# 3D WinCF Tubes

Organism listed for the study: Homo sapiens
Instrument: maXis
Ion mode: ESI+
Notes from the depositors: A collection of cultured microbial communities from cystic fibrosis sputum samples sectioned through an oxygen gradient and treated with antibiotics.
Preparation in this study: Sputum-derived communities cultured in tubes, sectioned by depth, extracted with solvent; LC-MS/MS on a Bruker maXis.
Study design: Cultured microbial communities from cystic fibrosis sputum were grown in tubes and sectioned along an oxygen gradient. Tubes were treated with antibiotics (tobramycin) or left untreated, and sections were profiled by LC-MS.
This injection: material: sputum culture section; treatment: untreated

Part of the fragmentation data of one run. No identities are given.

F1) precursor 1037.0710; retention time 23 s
Mz = [116.068,117.072,118.085,147.116,174.996,190.008,204.006,242.043,568.162,591.894,663.731,743.433,922.007,923.019]
rel = [100,8,9,4,6,7,5,5,6,5,5,5,54,13]

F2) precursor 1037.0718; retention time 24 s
Mz = [101.056,116.068,117.070,118.082,133.092,190.011,266.074,552.194,568.155,569.169,604.926,922.004,923.005,1000.830]
rel = [19,97,11,20,10,13,7,8,8,9,8,100,11,7]

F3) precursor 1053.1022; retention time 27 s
Mz = [103.115,132.098,136.059,138.087,190.013,191.009,192.016,257.241,732.703,907.309,922.009,922.164,923.011,924.020]
rel = [4,5,16,5,7,3,4,3,3,3,100,3,30,5]

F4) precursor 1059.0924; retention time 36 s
Mz = [76.924,93.068,94.061,101.869,114.891,121.063,122.067,136.061,138.090,139.090,220.043,922.013,923.014,924.000]
rel = [6,8,5,5,5,69,6,9,100,14,7,36,11,11]

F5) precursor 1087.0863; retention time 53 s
Mz = [120.078,166.084,167.087,322.056,922.008,922.134,923.014,924.026]
rel = [16,21,9,6,100,4,21,9]

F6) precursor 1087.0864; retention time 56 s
Mz = [120.078,166.084,204.039,226.024,243.045,366.038,402.134,711.561,921.890,922.010,922.380,923.012,924.006]
rel = [6,27,7,3,5,3,3,3,2,100,3,23,7]

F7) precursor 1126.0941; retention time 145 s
Mz = [112.890,131.086,146.061,188.071,189.072,205.095,206.099,219.114,276.171,322.055,520.019,681.066,714.072,922.019]
rel = [14,15,18,33,15,100,30,12,21,13,12,15,13,17]

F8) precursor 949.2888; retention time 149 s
Mz = [138.054,168.064,186.075,204.087,362.106,380.117,381.120,382.124,533.091,583.197,741.223,759.236,777.232,777.268]
rel = [22,18,21,39,44,100,21,18,17,29,18,17,14,23]

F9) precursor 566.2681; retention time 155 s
Mz = [117.064,136.060,161.059,189.123,216.088,240.095,315.135,330.210,332.073,367.198,386.683,410.230,412.094,564.218]
rel = [17,100,14,13,21,15,15,13,52,19,21,14,14,13]

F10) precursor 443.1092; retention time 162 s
Mz = [73.022,110.070,112.046,129.102,130.106,132.096,135.030,136.061,152.052,155.155,182.093,183.151,216.083,400.162]
rel = [19,24,27,21,20,19,29,82,100,20,20,29,44,21]

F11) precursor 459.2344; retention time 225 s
Mz = [87.048,98.983,141.121,141.902,142.096,144.074,205.098,232.886,235.051,240.091,298.122,302.150,303.151,399.034]
rel = [13,14,13,14,13,13,17,16,13,15,15,100,36,14]

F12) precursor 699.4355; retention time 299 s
Mz = [136.071,138.051,333.168,353.232,368.213,369.192,369.254,369.281,370.203,370.234,371.197,387.209,388.203,411.261]
rel = [11,16,16,19,20,100,16,13,16,29,11,35,12,16]

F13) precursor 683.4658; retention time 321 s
Mz = [260.995,262.110,272.960,294.185,349.268,353.228,354.233,373.199,439.297,452.240,489.774,531.225,537.276,597.974]
rel = [15,11,12,15,11,100,35,11,11,13,13,15,11,15]

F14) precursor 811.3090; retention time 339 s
Mz = [184.073,288.901,309.144,409.162,422.512,425.135,425.204,426.139,427.139,623.007,633.585]
rel = [4,2,2,5,2,100,3,21,11,2,2]

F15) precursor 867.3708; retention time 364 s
Mz = [437.193,453.167,454.170,455.167]
rel = [5,100,24,12]

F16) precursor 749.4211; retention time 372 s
Mz = [111.052,119.082,184.069,227.122,281.128,334.317,335.218,437.193,437.249,437.293,438.196,439.194,537.991,606.564]
rel = [5,13,12,6,5,5,7,100,10,5,29,8,5,9]

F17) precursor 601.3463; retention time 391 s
Mz = [161.829,246.253,282.278,289.144,317.145,322.161,322.270,323.159,323.278,324.162,325.230,326.034,336.318,339.287]
rel = [2,3,5,2,2,3,11,100,2,26,2,2,2,3]

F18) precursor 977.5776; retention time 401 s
Mz = [184.076,216.067,310.092,313.275,339.285,364.415,437.290,454.293,455.293,456.292,458.399,476.272,499.283,562.747]
rel = [11,12,10,58,31,12,17,100,46,17,10,12,13,10]

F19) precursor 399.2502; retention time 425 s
Mz = [80.972,86.092,95.078,98.981,101.094,121.105,124.996,144.103,184.077,199.068,221.066,266.213,337.202,387.293]
rel = [25,23,22,100,22,22,24,23,61,57,24,27,44,21]

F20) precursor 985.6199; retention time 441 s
Mz = [148.995,282.210,309.015,324.818,329.651,443.260,446.165,461.259,462.328,464.313,482.318,504.306,505.308,506.317]
rel = [5,5,4,4,5,4,5,9,5,6,12,100,37,10]

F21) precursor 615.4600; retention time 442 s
Mz = [103.020,301.134,317.208,319.223,319.288,319.797,320.070,320.228,321.230,372.877,487.280]
rel = [2,3,11,100,4,2,2,25,6,2,3]

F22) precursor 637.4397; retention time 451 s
Mz = [131.106,150.011,186.017,233.946,253.211,319.222,320.226,341.203,342.213,343.226,347.239,353.215,353.987,447.278]
rel = [13,11,14,12,12,23,18,100,39,17,14,23,13,16]

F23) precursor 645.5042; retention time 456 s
Mz = [91.047,184.066,298.325,305.190,319.225,341.202,343.224,345.237,346.241,347.220,347.252,348.255,390.170,464.347]
rel = [6,8,6,6,6,8,14,100,29,6,17,6,6,6]

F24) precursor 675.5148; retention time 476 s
Mz = [103.036,119.083,127.041,184.070,206.076,249.160,321.239,322.244,323.244,343.220,376.241,377.266,378.271,489.368]
rel = [8,7,9,49,7,6,100,19,15,11,19,41,10,11]

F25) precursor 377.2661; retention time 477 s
Mz = [95.082,96.089,129.064,131.090,133.096,182.083,183.111,195.071,196.081,209.112,232.068,362.199,362.252,375.264]
rel = [44,57,41,44,42,100,54,39,51,39,40,39,45,42]

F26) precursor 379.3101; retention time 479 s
Mz = [114.013,131.081,176.063,177.127,182.082,186.096,195.093,209.103,211.074,237.131,307.221,324.345,374.441,379.311]
rel = [4,4,4,4,15,3,5,4,4,4,3,4,4,100]

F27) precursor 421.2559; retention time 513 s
Mz = [104.102,125.057,153.053,154.051,171.136,184.068,184.146,227.137,239.033,267.119,305.181,309.130,360.299,421.256]
rel = [11,10,56,18,58,13,10,11,10,11,15,30,11,100]

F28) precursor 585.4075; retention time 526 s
Mz = [135.113,190.156,205.108,216.135,217.141,218.148,234.143,262.144,280.153,281.153,298.162,312.171,354.227,421.254]
rel = [26,31,32,55,24,37,92,27,100,27,69,25,44,35]

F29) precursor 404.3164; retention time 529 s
Mz = [103.052,120.079,121.000,124.998,129.052,130.075,166.060,166.080,182.081,182.110,184.071,192.066,241.115,264.264]
rel = [12,100,14,22,11,12,13,14,11,11,53,11,11,26]

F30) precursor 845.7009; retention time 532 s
Mz = [86.096,142.948,184.072,184.107,185.075,186.076,436.340,661.613,662.616,723.495,782.561,830.544,842.531,845.692]
rel = [5,4,100,5,13,6,4,7,13,7,5,5,5,4]

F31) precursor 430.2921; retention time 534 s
Mz = [64.955,101.022,123.118,149.060,153.088,177.080,181.047,195.061,291.237,318.166,319.182,334.112,428.355,430.292]
rel = [11,13,13,17,15,11,11,15,11,56,12,10,11,100]

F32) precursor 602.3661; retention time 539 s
Mz = [125.084,184.073,246.152,256.130,274.142,275.146,292.153,370.191,374.153,491.272,542.342,543.377,544.385,602.364]
rel = [22,22,25,26,34,24,21,26,20,25,55,26,19,100]

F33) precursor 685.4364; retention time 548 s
Mz = [108.039,184.070,209.969,213.109,215.122,229.131,283.254,317.246,328.230,447.342,547.489,607.422,683.466,685.444]
rel = [14,36,14,13,17,15,14,14,16,15,15,17,16,100]

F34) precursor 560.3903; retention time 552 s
Mz = [68.884,155.002,175.007,194.065,239.089,318.127,335.123,381.280,446.260,448.261,449.207,542.371,558.375,560.394]
rel = [41,52,41,39,54,41,40,40,44,57,59,39,41,100]

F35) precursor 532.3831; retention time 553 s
Mz = [121.059,135.046,147.046,149.054,167.069,185.089,193.047,195.065,211.055,213.076,214.075,269.135,282.293,423.205]
rel = [19,15,17,31,16,19,60,19,29,100,26,24,17,20]

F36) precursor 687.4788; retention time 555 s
Mz = [149.059,163.108,184.072,205.124,219.173,279.120,280.123,319.219,335.183,445.186,446.190,501.243,685.446,687.487]
rel = [14,12,13,31,28,100,31,13,22,82,15,13,15,24]

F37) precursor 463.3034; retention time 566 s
Mz = [93.067,135.041,155.081,179.091,181.044,183.141,215.139,236.158,241.955,258.115,351.180,392.340,407.328,463.301]
rel = [17,11,12,18,14,13,12,13,12,11,30,14,12,100]

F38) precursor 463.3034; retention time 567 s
Mz = [110.065,177.128,181.041,183.051,239.146,242.029,294.888,299.174,351.180,352.177,354.047,408.232,457.115,463.303]
rel = [8,9,8,13,8,8,9,8,71,9,9,8,8,100]

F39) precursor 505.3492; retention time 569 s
Mz = [148.106,159.112,177.167,191.116,207.121,249.103,278.323,300.220,391.266,392.206,393.225,503.275,503.325,505.351]
rel = [15,11,12,14,12,12,12,12,12,15,31,13,34,100]

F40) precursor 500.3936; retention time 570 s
Mz = [137.054,138.062,149.091,179.071,193.087,195.099,205.088,205.111,221.080,223.097,224.097,241.108,391.207,500.398]
rel = [28,13,28,23,22,56,13,13,33,100,26,29,16,22]

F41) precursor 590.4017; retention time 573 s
Mz = [118.049,124.083,184.076,249.109,250.123,307.163,418.216,478.281,479.263,479.327,587.397,587.556,588.398,590.402]
rel = [16,16,27,22,22,16,17,33,31,19,35,16,29,100]

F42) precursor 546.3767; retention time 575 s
Mz = [137.077,165.052,183.064,222.111,225.077,227.089,240.119,262.110,293.171,391.284,434.247,437.207,489.317,546.374]
rel = [17,46,39,31,23,17,37,16,100,40,18,20,24,55]

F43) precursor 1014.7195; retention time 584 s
Mz = [117.087,159.140,203.124,477.313,478.323,555.419,558.376,559.371,560.392,561.395,562.396,563.356,563.973,592.329]
rel = [4,4,4,11,8,5,9,8,100,44,5,11,5,4]

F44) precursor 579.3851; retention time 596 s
Mz = [47.036,118.081,133.078,139.110,245.085,249.154,273.979,465.238,467.271,468.287,500.537,577.372,577.436,579.388]
rel = [10,15,9,10,9,10,9,25,18,12,10,65,10,100]

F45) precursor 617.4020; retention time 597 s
Mz = [235.095,236.100,264.278,281.096,289.263,393.161,505.275,506.285,507.285,515.380,615.424,615.474,615.577,617.403]
rel = [9,6,6,12,6,9,26,8,7,6,9,8,15,100]

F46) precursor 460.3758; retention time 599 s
Mz = [125.068,132.105,154.086,176.108,179.000,264.265,295.168,418.328,419.333,420.333,432.434,434.942,458.302,460.373]
rel = [10,12,12,10,11,12,9,35,24,11,9,12,12,100]

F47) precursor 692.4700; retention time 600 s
Mz = [147.063,184.070,284.147,345.168,520.332,577.523,610.467,632.456,633.463,688.691,689.438,689.503,690.496,692.472]
rel = [12,38,12,13,12,12,16,38,22,13,13,17,19,100]

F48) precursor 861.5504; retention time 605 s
Mz = [184.074,415.176,416.176,471.236,472.240,527.299,528.307,563.229,581.241,675.355,676.353,693.348,859.548,861.552]
rel = [16,94,28,100,48,80,27,35,38,21,18,16,19,17]

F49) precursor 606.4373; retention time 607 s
Mz = [192.064,262.142,276.159,277.160,278.170,280.153,304.152,322.165,323.164,389.289,434.289,435.292,546.415,606.434]
rel = [8,9,28,9,7,7,26,100,30,7,24,11,7,14]

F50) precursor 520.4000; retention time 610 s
Mz = [149.094,163.112,179.094,190.122,191.108,208.132,232.133,250.143,251.144,278.136,296.147,297.152,408.270,520.399]
rel = [19,9,8,11,29,11,9,100,19,19,14,10,14,47]

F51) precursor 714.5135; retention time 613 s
Mz = [184.073,205.081,233.078,251.090,261.075,263.091,279.087,307.083,325.090,325.160,575.500,577.522,711.609,712.486]
rel = [87,26,28,37,30,37,64,73,24,23,61,100,24,29]

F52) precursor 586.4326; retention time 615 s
Mz = [151.071,165.052,177.051,179.070,193.047,193.121,198.086,207.060,211.058,213.070,225.076,226.078,267.122,335.223]
rel = [28,36,18,39,64,27,21,27,100,41,89,20,24,19]

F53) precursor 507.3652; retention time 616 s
Mz = [89.061,97.095,214.079,225.218,235.130,241.872,292.024,393.234,395.238,396.246,426.214,505.348,505.460,507.366]
rel = [12,11,10,10,11,12,12,21,26,17,11,13,11,100]

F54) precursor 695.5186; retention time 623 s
Mz = [251.089,256.134,274.137,292.153,302.139,320.150,321.155,322.150,376.213,632.465,633.435,640.447,692.451,693.474]
rel = [9,29,11,10,32,100,19,10,14,12,9,8,12,9]

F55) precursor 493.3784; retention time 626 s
Mz = [109.063,181.050,182.088,253.043,383.214,405.324,406.332,433.321,434.328,451.334,452.332,454.329,490.447,493.378]
rel = [11,32,13,12,12,100,32,91,33,44,24,17,10,21]

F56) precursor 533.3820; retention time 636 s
Mz = [93.067,97.097,188.963,207.133,265.181,266.177,282.279,283.287,350.306,421.253,473.354,477.322,531.353,533.377]
rel = [14,14,13,16,15,20,100,22,13,14,18,14,14,29]

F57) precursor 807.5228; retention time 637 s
Mz = [87.042,146.978,184.072,253.224,377.173,591.397,623.507,625.518,745.456,747.490,749.516,803.584,805.502,807.527]
rel = [21,45,56,17,19,22,19,24,21,25,32,19,30,100]

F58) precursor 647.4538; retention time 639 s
Mz = [184.071,233.223,243.206,250.253,252.263,262.252,313.266,323.300,333.203,335.222,535.323,560.406,645.473,647.454]
rel = [17,16,23,15,15,21,24,16,25,15,32,15,85,100]

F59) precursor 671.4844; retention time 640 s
Mz = [87.039,97.100,119.084,135.112,311.296,333.204,334.210,335.217,339.291,340.296,389.229,391.232,533.422,671.486]
rel = [5,5,8,5,8,7,5,12,6,7,7,13,8,100]

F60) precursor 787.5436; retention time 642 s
Mz = [94.863,125.082,146.977,184.072,185.074,264.268,529.369,618.510,724.481,728.516,783.563,783.729,785.600,787.542]
rel = [4,4,6,100,14,5,5,5,6,6,8,4,11,22]

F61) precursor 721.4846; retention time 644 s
Mz = [184.075,222.085,229.107,267.084,267.131,285.102,542.485,577.519,578.521,607.341,661.467,666.484,719.471,721.486]
rel = [24,21,12,20,19,28,17,27,20,13,16,19,100,56]

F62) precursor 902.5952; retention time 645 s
Mz = [298.171,349.127,364.181,370.163,379.176,406.183,407.187,479.264,604.351,835.654,840.564,899.596,900.597,902.596]
rel = [13,19,15,14,14,22,18,19,14,16,17,13,20,100]

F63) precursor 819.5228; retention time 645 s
Mz = [184.072,185.075,283.115,323.113,380.179,634.589,756.536,760.504,760.585,815.552,816.555,816.641,817.571,819.523]
rel = [31,11,10,17,14,9,16,10,14,10,54,9,20,100]

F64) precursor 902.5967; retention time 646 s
Mz = [133.094,304.066,318.171,349.127,423.205,479.274,537.332,624.423,840.630,842.578,845.553,898.739,900.586,902.587]
rel = [19,19,28,35,23,21,22,21,20,29,23,20,51,100]

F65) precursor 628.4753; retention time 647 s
Mz = [103.050,119.047,149.056,167.099,193.048,221.045,239.053,295.123,313.129,319.214,352.183,370.191,418.322,561.532]
rel = [19,19,35,16,21,37,100,24,20,16,16,22,18,16]

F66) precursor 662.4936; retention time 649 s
Mz = [205.120,227.202,228.204,264.269,293.208,438.238,439.276,550.371,601.498,618.638,643.354,660.477,660.657,662.494]
rel = [16,20,16,20,16,20,18,53,18,16,16,24,19,100]

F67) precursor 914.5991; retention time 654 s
Mz = [124.081,333.092,333.179,351.106,371.220,378.198,407.173,481.246,725.562,748.488,783.554,857.601,911.627,914.595]
rel = [21,21,21,39,20,30,25,22,21,25,22,23,40,100]

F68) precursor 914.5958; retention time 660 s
Mz = [226.947,269.108,351.109,378.194,379.190,418.186,419.197,425.184,634.448,857.608,910.637,911.655,911.732,914.595]
rel = [16,14,25,29,29,15,18,14,13,16,20,28,18,100]

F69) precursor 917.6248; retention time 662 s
Mz = [291.210,321.132,351.105,378.196,378.275,475.304,565.600,630.508,859.745,913.569,914.588,914.708,915.604,917.624]
rel = [12,17,23,21,12,13,13,13,12,15,63,18,36,100]

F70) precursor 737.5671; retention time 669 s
Mz = [184.070,251.089,258.148,262.147,269.102,288.123,306.134,308.149,309.150,348.143,404.205,733.485,734.483,735.496]
rel = [88,31,20,20,46,22,27,100,20,53,30,33,52,22]

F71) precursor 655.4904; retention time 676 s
Mz = [111.113,122.092,191.108,225.076,291.191,306.243,309.219,319.225,352.247,477.327,544.352,652.601,653.478,655.495]
rel = [13,15,13,28,13,15,18,13,19,15,17,14,15,100]

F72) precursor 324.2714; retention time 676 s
Mz = [99.008,112.020,113.013,126.037,132.837,137.045,154.070,155.076,205.112,247.115,255.109,267.275,290.769,324.271]
rel = [8,16,11,7,8,9,10,7,8,9,8,9,7,100]

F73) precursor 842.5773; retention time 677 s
Mz = [124.084,184.070,191.876,217.103,226.939,246.235,269.100,309.154,346.225,654.394,780.582,782.552,783.577,842.574]
rel = [10,11,10,10,10,9,14,11,11,9,12,21,11,100]

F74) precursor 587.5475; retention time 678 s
Mz = [147.116,152.029,181.121,192.110,233.229,262.252,310.309,319.218,341.213,559.852,573.570,585.350,585.466,587.554]
rel = [12,9,10,11,9,17,10,9,11,9,9,10,9,100]

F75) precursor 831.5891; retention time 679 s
Mz = [184.073,277.106,288.175,295.114,296.113,337.127,355.145,373.139,578.515,646.499,828.557,829.566,829.592,831.591]
rel = [46,23,13,45,19,22,21,15,13,25,41,33,17,100]

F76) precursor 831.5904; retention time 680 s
Mz = [184.071,277.107,295.118,296.121,337.125,364.177,631.624,645.479,648.640,662.468,769.478,828.556,829.577,831.592]
rel = [54,29,65,19,18,18,16,16,22,19,28,24,19,100]

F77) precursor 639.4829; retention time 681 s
Mz = [98.030,132.986,133.069,136.113,163.073,191.193,197.081,207.061,211.088,225.076,226.072,337.283,369.324,637.534]
rel = [14,15,15,17,13,14,27,25,14,100,13,14,13,13]

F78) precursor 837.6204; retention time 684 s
Mz = [101.066,272.158,295.115,300.158,318.171,328.159,346.164,347.171,364.175,365.176,476.303,477.298,538.342,652.599]
rel = [10,8,8,11,30,12,100,29,52,20,15,8,9,12]

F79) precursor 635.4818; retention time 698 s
Mz = [99.054,162.052,270.149,282.278,349.079,353.225,353.266,465.401,618.401,631.480,632.483,633.415,633.501,635.483]
rel = [16,19,14,14,15,14,14,15,14,17,31,14,100,93]

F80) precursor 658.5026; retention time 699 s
Mz = [145.085,161.055,197.104,207.068,209.135,225.075,226.079,243.093,319.218,377.188,514.526,549.339,656.489,658.496]
rel = [16,19,15,39,16,100,31,26,19,15,15,24,21,53]

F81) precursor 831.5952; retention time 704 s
Mz = [184.072,185.075,221.226,239.088,308.081,376.166,437.221,450.269,506.330,771.665,827.489,827.621,828.629,831.597]
rel = [39,12,14,14,26,12,15,13,13,13,12,15,16,100]

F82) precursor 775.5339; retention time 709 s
Mz = [86.096,133.078,135.117,146.982,184.070,218.917,235.020,476.231,597.488,771.578,772.589,773.542,773.594,775.534]
rel = [15,16,16,14,34,14,15,15,18,15,20,14,35,100]

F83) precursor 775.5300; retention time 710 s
Mz = [105.966,131.063,175.072,184.069,238.123,265.131,283.081,399.237,662.590,663.387,721.575,766.063,773.600,775.530]
rel = [13,12,13,32,12,17,12,13,12,16,14,12,18,100]

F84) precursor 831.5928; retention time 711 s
Mz = [86.096,184.071,234.898,264.077,285.095,307.080,308.086,518.388,719.507,747.498,772.481,828.621,829.594,831.593]
rel = [8,17,9,9,13,10,12,8,9,9,13,17,9,100]

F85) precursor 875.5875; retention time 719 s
Mz = [360.239,417.863,624.438,763.454,815.565,816.557,816.642,871.624,871.715,871.993,872.618,872.815,873.627,875.593]
rel = [16,16,13,13,14,18,13,20,13,15,40,14,58,100]

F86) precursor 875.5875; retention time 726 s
Mz = [277.104,305.102,323.108,325.130,379.187,420.205,509.310,703.428,812.587,815.557,816.563,872.626,873.627,875.587]
rel = [7,7,10,7,6,8,6,7,7,8,9,42,25,100]

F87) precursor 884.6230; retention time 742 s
Mz = [124.088,146.986,213.077,277.226,283.012,307.083,342.868,368.934,375.161,381.159,423.314,448.221,604.529,884.622]
rel = [14,13,13,14,21,23,12,15,18,20,13,14,14,100]

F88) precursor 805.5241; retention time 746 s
Mz = [146.979,165.123,175.091,184.073,217.098,297.101,393.163,446.850,533.469,615.489,749.513,750.504,802.570,805.518]
rel = [24,15,12,100,11,13,12,12,11,12,40,15,31,42]

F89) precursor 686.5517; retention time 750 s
Mz = [186.126,194.051,197.080,221.046,239.053,240.058,241.068,242.077,295.122,315.146,465.246,577.371,619.524,684.604]
rel = [26,24,36,48,84,33,100,30,61,29,29,49,44,33]

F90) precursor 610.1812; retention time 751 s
Mz = [147.014,221.081,222.128,228.093,239.091,269.000,281.050,285.013,299.060,301.068,355.067,356.071,358.069,400.997]
rel = [13,24,12,15,25,12,16,18,36,13,100,22,13,15]

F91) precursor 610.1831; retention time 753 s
Mz = [147.062,149.043,221.081,239.095,266.991,267.997,281.051,285.011,299.062,300.061,355.068,356.068,357.070,419.004]
rel = [16,18,34,24,20,13,19,24,29,22,100,38,26,17]
